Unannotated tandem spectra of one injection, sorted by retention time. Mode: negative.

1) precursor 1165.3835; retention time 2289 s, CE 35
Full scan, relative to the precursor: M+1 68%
strong (>30%): 692.1041 733.9266 1143.4927 841.6412
medium (5-30%): 1006.1831 1069.4594 602.1216 1148.4398 777.8756 717.6316 440.4048 1144.1140
weak (<5%): 1131.8812

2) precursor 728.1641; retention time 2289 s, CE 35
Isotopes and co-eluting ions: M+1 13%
strong (>30%): 521.2540 522.2202 520.2287 683.2371 684.2405
medium (5-30%): 519.2214 563.2665 564.3136 605.0665 606.1701 588.0828
weak (<5%): 562.1342 682.3046 587.2975 561.2513 709.2592 479.3671 593.2403

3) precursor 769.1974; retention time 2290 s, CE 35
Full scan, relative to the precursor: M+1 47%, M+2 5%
strong (>30%): 593.2225 269.0750
medium (5-30%): 283.1644 268.0930 311.1419 575.2993
weak (<5%): 485.3066 225.0533 327.1716 341.0811 323.1516 701.3959 267.2419 397.3492 295.1876 649.3929 224.1296 235.1645

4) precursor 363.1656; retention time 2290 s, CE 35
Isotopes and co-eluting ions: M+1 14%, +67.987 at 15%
strong (>30%): 345.3188 183.1489 201.1391
medium (5-30%): 317.2712
weak (<5%): 119.0355 199.1663 243.2289 109.0232 112.9212 327.2062 160.9760 200.0240

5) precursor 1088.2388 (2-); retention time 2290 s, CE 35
strong (>30%): 1070.5583 837.5548 1069.6140 859.5474 585.5704 377.3400 567.5559 896.6973
medium (5-30%): 943.7561 712.2539

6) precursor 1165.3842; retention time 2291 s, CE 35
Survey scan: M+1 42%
strong (>30%): 692.0942 778.3517 734.5544 1121.7686
medium (5-30%): 733.9033 768.0964 901.5908 687.4345

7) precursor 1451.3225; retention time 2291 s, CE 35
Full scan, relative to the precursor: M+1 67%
strong (>30%): 1433.7069 1289.4075 1415.8147

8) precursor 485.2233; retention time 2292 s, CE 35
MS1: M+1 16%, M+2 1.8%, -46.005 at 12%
strong (>30%): 440.2971 439.2839

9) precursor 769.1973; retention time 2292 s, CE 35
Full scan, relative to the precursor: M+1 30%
strong (>30%): 593.2195 269.0678
medium (5-30%): 268.0722 283.0086 311.0532 575.2468
weak (<5%): 485.2467 701.3877 397.2866 235.0526 267.1439 323.1293 383.2283 751.3415 341.1588

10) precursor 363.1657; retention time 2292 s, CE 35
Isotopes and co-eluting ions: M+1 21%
strong (>30%): 345.2551 183.0757 201.1559
medium (5-30%): 317.3376
weak (<5%): 112.8745 178.8919 243.0851 139.1468

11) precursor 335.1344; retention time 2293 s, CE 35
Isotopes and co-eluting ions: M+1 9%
strong (>30%): 293.1965 173.0806 275.1812 130.9803
medium (5-30%): 245.0338 100.9645 317.0569 214.9984 160.9049
weak (<5%): 321.0947 305.3159 207.0616 127.0657 109.0554 235.0315 299.3652

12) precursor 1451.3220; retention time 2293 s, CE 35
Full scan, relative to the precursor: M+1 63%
strong (>30%): 1422.0505 1433.2240 1415.8707 1173.1569

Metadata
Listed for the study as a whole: Petroselinum crispum, blank sample
Instrument: LTQ-FT (Thermo Fisher Scientific)
Sample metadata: organism: Petroselinum crispum; cultivar: Paramount; tissue: shoot; treatment: cultivation shelf grown
Project: LC-MS analysis of parsley
